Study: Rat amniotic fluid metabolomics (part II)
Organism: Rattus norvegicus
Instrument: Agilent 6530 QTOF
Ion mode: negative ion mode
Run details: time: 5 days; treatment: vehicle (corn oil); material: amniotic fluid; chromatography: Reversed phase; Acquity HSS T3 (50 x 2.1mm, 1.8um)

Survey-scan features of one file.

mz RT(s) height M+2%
350.108 75 2.6e3 -
367.999 75 1.2e3 -
324.993 75 1.1e3 -
306.014 75 2.2e3 -
354.052 75 1.4e3 -
290.076 75 1.3e3 -
174.076 75 1.1e3 -
297.983 75 1.0e3 -
435.931 75 9.6e2 -
405.106 76 3.9e3 -
310.024 76 2.8e3 -
357.975 76 3.0e3 -
321.997 76 1.7e3 -
463.121 76 1.3e3 -
163.041 76 1.1e3 -
221.008 76 9.5e2 -
489.116 76 9.3e2 -
165.039 77 2.2e3 -
399.094 77 2.0e3 -
638.119 77 1.8e3 46
111.017 77 1.6e3 -
451.103 77 1.4e3 -
421.168 77 1.1e3 -
297.981 77 1.0e3 -
226.070 77 1.0e3 -
583.012 77 9.6e2 -
397.980 77 9.2e2 -
195.049 77 4.9e3 -
276.065 77 4.4e3 -
360.127 77 4.3e3 -
580.160 77 3.8e3 -
525.053 77 3.1e3 17
236.968 77 2.6e3 -
379.098 77 2.6e3 -
519.039 77 2.6e3 -
644.136 77 1.9e3 47
419.967 77 1.7e3 -
242.061 77 1.6e3 -
165.033 77 1.6e3 -
497.057 77 1.6e3 -
